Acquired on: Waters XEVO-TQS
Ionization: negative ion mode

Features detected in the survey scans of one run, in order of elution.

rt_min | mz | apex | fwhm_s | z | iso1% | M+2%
8.76 | 216.963 | 1.7e6 | 26 | - | - | -
8.76 | 232.455 | 1.1e6 | 18 | - | - | -
8.80 | 232.135 | 3.8e6 | 8 | - | - | -
8.80 | 232.263 | 2.3e6 | 13 | - | - | -
8.80 | 110.878 | 1.8e6 | 21 | - | - | -
8.80 | 165.362 | 1.7e6 | 74 | - | - | -
8.80 | 134.119 | 1.3e6 | 32 | - | - | -
8.80 | 195.836 | 1.2e6 | 18 | - | - | -
8.85 | 165.042 | 4.7e6 | 45 | - | - | -
8.85 | 194.363 | 1.8e6 | 55 | - | - | -
8.85 | 140.649 | 1.7e6 | 29 | - | - | -
8.85 | 253.005 | 1.4e6 | 37 | - | - | -
8.85 | 252.877 | 1.2e6 | 40 | - | - | -
8.89 | 165.298 | 2.9e6 | 18 | - | - | -
8.89 | 154.734 | 2.7e6 | 32 | - | - | -
8.89 | 253.261 | 1.3e6 | 40 | - | - | -
8.89 | 133.799 | 1.1e6 | 18 | - | - | -
8.89 | 293.145 | 1.1e6 | 26 | - | - | -
8.89 | 140.905 | 1.1e6 | 26 | - | - | -
8.89 | 127.909 | 1.1e6 | 34 | - | - | -
8.89 | 268.818 | 1.0e6 | 26 | - | - | -
8.89 | 196.476 | 1.0e6 | 34 | - | - | -
8.93 | 165.106 | 4.3e6 | 37 | - | - | -
8.93 | 164.465 | 2.2e6 | 53 | - | - | -
8.93 | 120.802 | 2.0e6 | 37 | - | - | -
8.93 | 140.777 | 1.9e6 | 18 | - | - | -
8.93 | 195.772 | 1.2e6 | 21 | - | - | -
8.93 | 210.625 | 1.2e6 | 40 | - | - | -
8.93 | 235.144 | 9.2e5 | 18 | - | - | -
8.98 | 164.850 | 3.8e6 | 47 | - | - | -
8.98 | 164.529 | 3.3e6 | 24 | - | - | -
8.98 | 232.711 | 2.6e6 | 50 | - | - | -
8.98 | 208.832 | 1.6e6 | 11 | - | - | -
8.98 | 120.674 | 1.6e6 | 50 | - | - | -
8.98 | 184.952 | 1.2e6 | 24 | - | - | -
8.98 | 310.749 | 1.1e6 | 32 | - | - | -
8.98 | 197.244 | 1.0e6 | 18 | - | - | -
9.02 | 164.593 | 3.5e6 | 42 | - | - | -
9.02 | 194.427 | 3.0e6 | 29 | - | - | -
9.02 | 110.942 | 2.4e6 | 16 | - | - | -
9.02 | 111.070 | 2.2e6 | 16 | - | - | -
9.02 | 195.900 | 1.3e6 | 37 | - | - | -
9.07 | 194.812 | 4.9e6 | 26 | - | - | -
9.07 | 172.404 | 2.5e6 | 29 | - | - | -
9.07 | 119.329 | 2.4e6 | 24 | - | - | -
9.07 | 209.088 | 1.8e6 | 32 | - | - | -
9.07 | 173.300 | 1.4e6 | 61 | - | - | -
9.07 | 164.401 | 1.4e6 | 26 | - | - | -
9.07 | 141.289 | 1.2e6 | 32 | - | - | -
9.11 | 173.108 | 4.1e6 | 40 | - | - | -
9.11 | 172.660 | 3.9e6 | 45 | - | - | -
9.11 | 120.994 | 2.7e6 | 16 | - | - | -
9.11 | 121.186 | 2.0e6 | 40 | - | - | -
9.11 | 128.037 | 2.0e6 | 24 | - | - | -
9.11 | 141.225 | 1.4e6 | 40 | - | - | -
9.11 | 155.182 | 1.4e6 | 47 | - | - | -
9.11 | 208.576 | 1.4e6 | 37 | - | - | -
9.15 | 195.132 | 3.1e6 | 37 | - | - | -
9.15 | 154.670 | 2.5e6 | 55 | - | - | -
9.15 | 121.250 | 2.1e6 | 47 | - | - | -
9.15 | 208.704 | 1.6e6 | 32 | - | - | -
9.15 | 251.021 | 1.5e6 | 24 | - | - | -
9.15 | 293.209 | 1.4e6 | 55 | - | - | -
9.15 | 134.823 | 1.1e6 | 13 | - | - | -
9.20 | 155.246 | 1.9e6 | 42 | - | - | -
9.20 | 209.024 | 1.9e6 | 21 | - | - | -
9.20 | 194.299 | 1.3e6 | 24 | - | - | -
9.20 | 198.013 | 1.2e6 | 21 | - | - | -
9.20 | 252.941 | 1.1e6 | 26 | - | - | -
9.20 | 208.640 | 1.0e6 | 29 | - | - | -
9.20 | 253.133 | 9.5e5 | 16 | - | - | -
9.24 | 195.068 | 4.2e6 | 13 | - | - | -
9.24 | 140.585 | 1.5e6 | 18 | - | - | -
9.29 | 172.596 | 3.3e6 | 47 | - | - | -
9.29 | 154.990 | 2.5e6 | 42 | - | - | -
9.29 | 154.478 | 1.6e6 | 42 | - | - | -
9.29 | 209.216 | 1.0e6 | 24 | - | - | -
9.29 | 255.694 | 9.0e5 | 21 | - | - | -
9.33 | 173.172 | 3.7e6 | 45 | - | - | -
9.33 | 155.054 | 3.5e6 | 26 | - | - | -
9.33 | 232.647 | 1.6e6 | 42 | - | - | -
9.33 | 173.364 | 1.3e6 | 32 | - | - | -
9.33 | 478.723 | 8.4e5 | 18 | - | - | -
9.37 | 172.788 | 3.4e6 | 45 | - | - | -
9.37 | 632.668 | 1.7e6 | 13 | - | - | -
9.37 | 478.787 | 1.5e6 | 26 | - | - | -
9.37 | 272.723 | 1.5e6 | 29 | - | - | -
9.42 | 208.896 | 1.4e6 | 53 | - | - | -
9.42 | 232.775 | 1.4e6 | 16 | - | - | -
9.42 | 179.767 | 1.1e6 | 16 | - | - | -
9.46 | 208.768 | 1.5e6 | 24 | - | - | -
9.46 | 195.708 | 1.1e6 | 42 | - | - | -
9.46 | 283.990 | 1.0e6 | 32 | - | - | -
9.46 | 451.518 | 9.1e5 | 18 | - | - | -
9.46 | 286.615 | 8.6e5 | 21 | - | - | -
9.50 | 76.433 | 1.8e6 | 37 | - | - | -
9.50 | 172.340 | 1.1e6 | 18 | - | - | -
9.55 | 173.236 | 2.3e6 | 53 | - | - | -
9.55 | 154.926 | 1.9e6 | 34 | - | - | -
9.55 | 421.176 | 1.6e6 | 32 | - | - | -
9.55 | 310.813 | 1.0e6 | 34 | - | - | -
9.55 | 479.235 | 1.0e6 | 11 | - | - | -
9.59 | 141.033 | 1.6e6 | 45 | - | - | -
9.59 | 632.284 | 1.4e6 | 18 | - | - | -
9.59 | 632.220 | 1.4e6 | 18 | - | - | -
9.59 | 255.758 | 1.4e6 | 24 | - | - | -
9.59 | 268.882 | 1.3e6 | 24 | - | - | -
9.59 | 94.360 | 7.3e5 | 21 | - | - | -
9.64 | 292.889 | 1.6e6 | 45 | - | - | -
9.64 | 311.133 | 1.1e6 | 29 | - | - | -
9.68 | 174.901 | 1.4e6 | 18 | - | - | -
9.68 | 136.872 | 1.1e6 | 18 | - | - | -
9.68 | 135.911 | 9.9e5 | 16 | - | - | -
9.72 | 325.217 | 1.5e6 | 29 | - | - | -
9.72 | 135.975 | 1.3e6 | 21 | - | - | -
9.72 | 135.783 | 1.1e6 | 29 | - | - | -
9.77 | 325.409 | 2.6e6 | 13 | - | - | -
9.77 | 420.919 | 2.0e6 | 13 | - | - | -
9.77 | 292.697 | 1.4e6 | 37 | - | - | -
9.77 | 117.281 | 1.2e6 | 24 | - | - | -
9.77 | 170.932 | 8.2e5 | 13 | - | - | -
9.81 | 498.887 | 1.6e6 | 29 | - | - | -
9.81 | 252.877 | 1.4e6 | 29 | - | - | -
9.81 | 293.081 | 1.4e6 | 45 | - | - | -
9.81 | 420.983 | 1.3e6 | 16 | - | - | -
9.81 | 498.759 | 1.1e6 | 34 | - | - | -
9.81 | 398.771 | 1.0e6 | 16 | - | - | -
9.86 | 398.643 | 1.8e6 | 26 | - | - | -
9.86 | 135.847 | 1.3e6 | 37 | - | - | -
9.86 | 421.496 | 1.2e6 | 32 | - | - | -
9.86 | 293.209 | 1.2e6 | 34 | - | - | -
9.86 | 452.158 | 1.1e6 | 18 | - | - | -
9.86 | 311.198 | 1.1e6 | 16 | - | - | -
9.86 | 154.414 | 1.1e6 | 61 | - | - | -
9.90 | 252.941 | 1.9e6 | 26 | - | - | -
9.90 | 136.936 | 1.8e6 | 26 | - | - | -
9.90 | 137.128 | 1.3e6 | 16 | - | - | -
9.90 | 339.237 | 1.3e6 | 16 | - | - | -
9.90 | 114.784 | 1.2e6 | 18 | - | - | -
9.90 | 399.155 | 9.7e5 | 18 | - | - | -
9.90 | 632.092 | 9.6e5 | 24 | - | - | -
9.94 | 180.279 | 2.6e6 | 18 | - | - | -
9.94 | 498.823 | 1.6e6 | 42 | - | - | -
9.94 | 209.088 | 1.3e6 | 24 | - | - | -
9.94 | 120.738 | 1.2e6 | 24 | - | - | -
9.94 | 93.016 | 1.0e6 | 18 | - | - | -
9.99 | 421.176 | 3.0e6 | 18 | - | - | -
10.03 | 136.104 | 1.9e6 | 40 | - | - | -
10.03 | 399.283 | 1.4e6 | 29 | - | - | -
10.03 | 266.897 | 1.3e6 | 18 | - | - | -
10.03 | 421.368 | 1.3e6 | 29 | - | - | -
10.03 | 226.950 | 8.4e5 | 37 | - | - | -
10.08 | 280.917 | 1.7e6 | 29 | - | - | -
10.08 | 499.143 | 1.7e6 | 16 | - | - | -
10.08 | 253.133 | 1.5e6 | 32 | - | - | -
10.08 | 240.842 | 1.3e6 | 26 | - | - | -
10.08 | 92.759 | 1.2e6 | 16 | - | - | -
10.08 | 632.156 | 1.1e6 | 50 | - | - | -
10.08 | 399.219 | 8.5e5 | 29 | - | - | -
10.12 | 252.813 | 1.7e6 | 53 | - | - | -
10.12 | 136.040 | 1.5e6 | 42 | - | - | -
10.12 | 135.719 | 1.4e6 | 16 | - | - | -
10.12 | 77.265 | 1.4e6 | 66 | - | - | -
10.16 | 280.789 | 1.8e6 | 26 | - | - | -
10.16 | 399.091 | 1.6e6 | 50 | - | - | -
10.16 | 293.145 | 1.5e6 | 40 | - | - | -
10.16 | 498.951 | 1.3e6 | 87 | - | - | -
10.21 | 451.838 | 2.5e6 | 11 | - | - | -
10.21 | 253.326 | 2.1e6 | 34 | - | - | -
10.21 | 576.148 | 1.7e6 | 18 | - | - | -
10.21 | 499.079 | 1.4e6 | 24 | - | - | -
10.25 | 292.953 | 2.0e6 | 32 | - | - | -
10.25 | 296.986 | 1.3e6 | 47 | - | - | -
10.30 | 253.005 | 2.3e6 | 18 | - | - | -
10.30 | 136.232 | 1.7e6 | 24 | - | - | -
10.30 | 480.323 | 1.5e6 | 58 | - | - | -
10.30 | 292.761 | 1.4e6 | 26 | - | - | -
10.34 | 339.365 | 2.4e6 | 45 | - | - | -
10.34 | 420.599 | 2.2e6 | 21 | - | - | -
10.34 | 227.270 | 2.0e6 | 34 | - | - | -
10.34 | 425.016 | 2.0e6 | 21 | - | - | -
10.34 | 575.828 | 1.9e6 | 29 | - | - | -
10.34 | 499.015 | 1.8e6 | 26 | - | - | -
10.34 | 576.340 | 1.7e6 | 47 | - | - | -
10.34 | 325.409 | 1.7e6 | 13 | - | - | -
10.34 | 480.131 | 1.6e6 | 29 | - | - | -
10.34 | 325.473 | 1.5e6 | 40 | - | - | -
10.34 | 267.025 | 1.4e6 | 29 | - | - | -
10.34 | 199.229 | 1.1e6 | 24 | - | - | -
10.34 | 266.577 | 1.0e6 | 29 | - | - | -
10.38 | 311.133 | 2.6e6 | 26 | - | - | -
10.38 | 150.445 | 2.2e6 | 42 | - | - | -
10.38 | 480.259 | 2.0e6 | 21 | - | - | -
10.38 | 420.983 | 1.9e6 | 34 | - | - | -
10.38 | 425.080 | 1.5e6 | 29 | - | - | -
10.38 | 353.000 | 1.5e6 | 26 | - | - | -
10.38 | 398.707 | 1.2e6 | 21 | - | - | -
10.43 | 452.222 | 2.4e6 | 37 | - | - | -
10.43 | 479.747 | 2.0e6 | 26 | - | - | -
10.43 | 241.290 | 1.7e6 | 50 | - | - | -
10.43 | 632.796 | 1.4e6 | 37 | - | - | -
10.43 | 254.542 | 1.4e6 | 21 | - | - | -
10.43 | 421.432 | 1.3e6 | 42 | - | - | -
10.43 | 242.314 | 1.1e6 | 47 | - | - | -
10.47 | 632.604 | 2.4e6 | 66 | - | - | -
10.47 | 631.964 | 2.4e6 | 92 | - | - | -
10.47 | 135.783 | 1.9e6 | 32 | - | - | -
10.47 | 420.791 | 1.8e6 | 32 | - | - | -
10.47 | 284.502 | 1.6e6 | 24 | - | - | -
10.47 | 280.981 | 1.6e6 | 40 | - | - | -
10.47 | 269.010 | 1.3e6 | 29 | - | - | -
10.47 | 575.892 | 1.2e6 | 45 | - | - | -
10.52 | 477.635 | 3.9e6 | 74 | - | - | -
10.52 | 227.078 | 2.3e6 | 13 | - | - | -
10.52 | 399.155 | 2.2e6 | 21 | - | - | -
10.52 | 310.813 | 2.1e6 | 45 | - | - | -
10.52 | 421.368 | 1.7e6 | 21 | - | - | -
10.52 | 297.114 | 1.4e6 | 58 | - | - | -
10.52 | 453.054 | 1.0e6 | 13 | - | - | -
10.52 | 339.109 | 9.0e5 | 34 | - | - | -
10.56 | 478.147 | 1.2e7 | 137 | - | - | -
10.56 | 451.902 | 3.0e6 | 21 | - | - | -
10.56 | 284.566 | 2.6e6 | 18 | - | - | -
10.56 | 498.695 | 2.2e6 | 66 | - | - | -
10.56 | 266.961 | 1.9e6 | 50 | - | - | -
10.56 | 452.606 | 1.7e6 | 32 | - | - | -
10.56 | 241.226 | 1.5e6 | 26 | - | - | -
10.56 | 422.072 | 1.3e6 | 16 | - | - | -
10.56 | 266.641 | 1.3e6 | 26 | - | - | -
10.60 | 478.467 | 9.2e6 | 108 | - | - | -
10.60 | 498.631 | 2.7e6 | 34 | - | - | -
10.60 | 266.769 | 2.2e6 | 13 | - | - | -
10.60 | 576.020 | 1.8e6 | 26 | - | - | -
10.60 | 452.478 | 1.7e6 | 74 | - | - | -
10.60 | 480.387 | 1.6e6 | 29 | - | - | -
10.60 | 135.847 | 1.4e6 | 21 | - | - | -
10.60 | 454.142 | 1.4e6 | 26 | - | - | -
10.60 | 226.822 | 1.3e6 | 32 | - | - | -
10.65 | 479.363 | 5.9e6 | 66 | - | - | -
10.65 | 480.195 | 1.8e6 | 82 | - | - | -
10.65 | 151.405 | 1.8e6 | 58 | - | - | -
10.65 | 421.304 | 1.5e6 | 66 | - | - | -
10.69 | 479.555 | 3.6e6 | 84 | - | - | -
10.69 | 449.597 | 3.1e6 | 34 | - | - | -
10.69 | 498.759 | 2.2e6 | 61 | - | - | -
10.69 | 264.657 | 2.1e6 | 34 | - | - | -
10.69 | 632.476 | 2.1e6 | 50 | - | - | -
10.69 | 576.212 | 2.0e6 | 79 | - | - | -
10.69 | 398.835 | 1.8e6 | 61 | - | - | -
10.69 | 339.237 | 1.7e6 | 47 | - | - | -
10.69 | 310.685 | 1.1e6 | 16 | - | - | -
10.73 | 452.286 | 3.9e6 | 13 | - | - | -
10.73 | 324.577 | 2.9e6 | 26 | - | - | -
10.73 | 632.220 | 2.3e6 | 37 | - | - | -
10.73 | 297.050 | 2.1e6 | 34 | - | - | -
10.73 | 632.348 | 2.0e6 | 61 | - | - | -
10.73 | 576.596 | 2.0e6 | 55 | - | - | -
10.73 | 480.067 | 1.7e6 | 32 | - | - | -
10.73 | 498.311 | 1.6e6 | 21 | - | - | -
10.73 | 576.532 | 1.6e6 | 29 | - | - | -
10.73 | 420.663 | 1.3e6 | 47 | - | - | -
10.78 | 478.083 | 9.1e6 | 155 | - | - | -
10.78 | 450.494 | 8.6e6 | 216 | - | - | -
10.78 | 479.427 | 3.0e6 | 84 | - | - | -
10.78 | 283.862 | 2.1e6 | 55 | - | - | -
10.78 | 252.813 | 1.7e6 | 16 | - | - | -
10.78 | 425.016 | 1.7e6 | 16 | - | - | -
10.82 | 479.491 | 5.7e6 | 18 | - | - | -
10.82 | 116.833 | 2.3e6 | 34 | - | - | -
10.82 | 253.261 | 2.2e6 | 53 | - | - | -
10.82 | 425.272 | 1.6e6 | 24 | - | - | -
10.87 | 449.725 | 9.1e6 | 129 | - | - | -
10.87 | 604.568 | 2.3e6 | 40 | - | - | -
10.87 | 253.069 | 2.2e6 | 55 | - | - | -
10.87 | 632.156 | 2.0e6 | 53 | - | - | -
10.87 | 576.276 | 1.9e6 | 63 | - | - | -
10.87 | 452.862 | 1.2e6 | 34 | - | - | -
10.91 | 283.734 | 3.1e6 | 34 | - | - | -
10.91 | 452.158 | 2.4e6 | 97 | - | - | -
10.91 | 479.875 | 2.2e6 | 55 | - | - | -
10.91 | 576.468 | 2.0e6 | 16 | - | - | -
10.91 | 451.774 | 2.0e6 | 116 | - | - | -
10.91 | 604.504 | 1.5e6 | 32 | - | - | -
10.91 | 267.154 | 1.5e6 | 11 | - | - | -
10.91 | 284.630 | 1.3e6 | 21 | - | - | -
10.91 | 268.882 | 1.3e6 | 32 | - | - | -
11.00 | 284.310 | 3.2e6 | 50 | - | - | -
11.00 | 480.131 | 2.6e6 | 29 | - | - | -
11.00 | 451.838 | 2.3e6 | 42 | - | - | -
11.00 | 576.084 | 2.0e6 | 58 | - | - | -
11.00 | 180.343 | 2.0e6 | 76 | - | - | -
11.00 | 632.092 | 1.8e6 | 58 | - | - | -
11.04 | 498.503 | 2.0e6 | 69 | - | - | -
11.04 | 256.526 | 1.7e6 | 69 | - | - | -
11.04 | 397.490 | 1.5e6 | 18 | - | - | -
11.04 | 296.666 | 1.2e6 | 16 | - | - | -
11.09 | 479.235 | 4.1e6 | 82 | - | - | -
11.09 | 297.178 | 2.5e6 | 18 | - | - | -
11.09 | 339.045 | 2.4e6 | 34 | - | - | -
11.09 | 117.153 | 2.0e6 | 32 | - | - | -
11.09 | 339.429 | 1.9e6 | 32 | - | - | -
11.09 | 310.621 | 1.8e6 | 24 | - | - | -
11.09 | 454.270 | 1.5e6 | 34 | - | - | -
11.09 | 480.259 | 1.4e6 | 55 | - | - | -
11.13 | 449.917 | 1.1e7 | 137 | - | - | -
11.13 | 499.079 | 3.0e6 | 37 | - | - | -
11.13 | 420.855 | 2.7e6 | 76 | - | - | -
11.13 | 632.412 | 2.5e6 | 66 | - | - | -
11.13 | 479.939 | 1.9e6 | 69 | - | - | -
11.13 | 480.963 | 1.9e6 | 16 | - | - | -
11.13 | 325.537 | 1.6e6 | 18 | - | - | -
11.13 | 422.136 | 1.4e6 | 18 | - | - | -
11.17 | 498.951 | 3.3e6 | 21 | - | - | -
11.17 | 338.981 | 3.2e6 | 95 | - | - | -
11.17 | 480.003 | 2.7e6 | 61 | - | - | -
11.17 | 292.953 | 2.7e6 | 21 | - | - | -
11.17 | 310.749 | 2.6e6 | 79 | - | - | -
11.17 | 179.575 | 2.0e6 | 111 | - | - | -
11.17 | 292.761 | 1.4e6 | 37 | - | - | -
11.22 | 451.582 | 3.7e6 | 119 | - | - | -
11.22 | 498.823 | 2.6e6 | 82 | - | - | -
11.22 | 339.301 | 2.5e6 | 63 | - | - | -
11.22 | 267.025 | 2.2e6 | 45 | - | - | -
11.22 | 480.323 | 2.0e6 | 69 | - | - | -
11.22 | 240.970 | 1.9e6 | 42 | - | - | -
11.22 | 631.900 | 1.6e6 | 16 | - | - | -
11.22 | 170.868 | 1.6e6 | 16 | - | - | -
11.22 | 452.542 | 1.6e6 | 47 | - | - | -
11.22 | 425.144 | 1.4e6 | 24 | - | - | -
11.26 | 421.240 | 3.8e6 | 21 | - | - | -
11.26 | 480.067 | 2.8e6 | 16 | - | - | -
11.26 | 420.727 | 2.7e6 | 92 | - | - | -
11.26 | 479.683 | 2.6e6 | 108 | - | - | -
11.26 | 451.966 | 2.4e6 | 69 | - | - | -
11.26 | 292.889 | 2.4e6 | 71 | - | - | -
11.26 | 293.145 | 2.4e6 | 29 | - | - | -
11.26 | 253.326 | 2.0e6 | 40 | - | - | -
11.26 | 135.655 | 1.8e6 | 95 | - | - | -
11.26 | 170.996 | 1.7e6 | 21 | - | - | -
11.31 | 450.622 | 7.0e6 | 111 | - | - | -
11.31 | 140.585 | 2.3e6 | 63 | - | - | -
11.31 | 339.365 | 2.2e6 | 26 | - | - | -
11.31 | 265.425 | 1.8e6 | 63 | - | - | -
11.31 | 135.527 | 1.7e6 | 29 | - | - | -
11.31 | 197.308 | 1.5e6 | 18 | - | - | -
11.35 | 478.659 | 6.7e6 | 69 | - | - | -
11.35 | 265.233 | 3.9e6 | 137 | - | - | -
11.35 | 499.015 | 3.1e6 | 45 | - | - | -
11.35 | 452.094 | 2.8e6 | 71 | - | - | -
11.35 | 452.350 | 2.8e6 | 79 | - | - | -
11.35 | 420.663 | 2.2e6 | 34 | - | - | -
11.35 | 296.986 | 2.1e6 | 16 | - | - | -
11.35 | 325.473 | 1.9e6 | 24 | - | - | -
11.35 | 156.463 | 1.6e6 | 40 | - | - | -
11.39 | 478.595 | 6.6e6 | 124 | - | - | -
11.39 | 264.593 | 2.2e6 | 21 | - | - | -
11.39 | 420.599 | 2.1e6 | 37 | - | - | -
11.39 | 421.432 | 2.1e6 | 42 | - | - | -
11.39 | 253.261 | 1.8e6 | 21 | - | - | -
11.39 | 453.246 | 1.6e6 | 21 | - | - | -
11.39 | 296.922 | 1.6e6 | 47 | - | - | -
11.44 | 479.299 | 4.1e6 | 140 | - | - | -
11.44 | 479.619 | 2.6e6 | 100 | - | - | -
11.44 | 452.414 | 2.1e6 | 84 | - | - | -
11.44 | 185.016 | 2.0e6 | 32 | - | - | -
11.44 | 232.903 | 1.9e6 | 21 | - | - | -
11.44 | 115.040 | 1.6e6 | 13 | - | - | -
11.44 | 150.445 | 1.5e6 | 26 | - | - | -
11.48 | 449.853 | 8.9e6 | 227 | - | - | -
11.48 | 421.304 | 3.1e6 | 37 | - | - | -
11.48 | 180.279 | 2.9e6 | 97 | - | - | -
11.48 | 156.527 | 2.8e6 | 192 | - | - | -
11.48 | 242.122 | 1.5e6 | 32 | - | - | -
11.48 | 220.740 | 1.5e6 | 26 | - | - | -
11.48 | 135.463 | 1.5e6 | 50 | - | - | -
11.53 | 136.104 | 3.7e6 | 184 | - | - | -
11.53 | 220.868 | 2.8e6 | 21 | - | - | -
11.53 | 284.438 | 2.2e6 | 87 | - | - | -
11.53 | 338.661 | 1.9e6 | 47 | - | - | -
11.53 | 227.206 | 1.6e6 | 37 | - | - | -
11.57 | 76.817 | 7.2e6 | 76 | - | - | -
11.57 | 284.374 | 3.4e6 | 95 | - | - | -
11.57 | 451.646 | 3.1e6 | 97 | - | - | -
11.57 | 264.657 | 2.9e6 | 124 | - | - | -
11.57 | 118.497 | 2.7e6 | 47 | - | - | -
11.57 | 632.796 | 2.0e6 | 26 | - | - | -
11.57 | 479.939 | 1.7e6 | 21 | - | - | -
11.57 | 632.668 | 1.3e6 | 29 | - | - | -
11.61 | 478.915 | 4.0e6 | 111 | - | - | -
11.61 | 280.725 | 2.1e6 | 55 | - | - | -
11.61 | 453.182 | 1.7e6 | 18 | - | - | -
11.61 | 280.981 | 1.5e6 | 29 | - | - | -
11.61 | 253.133 | 1.5e6 | 37 | - | - | -
11.66 | 94.552 | 9.9e6 | 116 | - | - | -
11.66 | 95.192 | 9.1e6 | 134 | - | - | -
11.66 | 119.009 | 6.4e6 | 124 | - | - | -
11.66 | 155.246 | 4.0e6 | 18 | - | - | -
11.66 | 338.917 | 3.1e6 | 58 | - | - | -
11.66 | 338.725 | 2.5e6 | 42 | - | - | -
11.66 | 293.273 | 2.3e6 | 69 | - | - | -
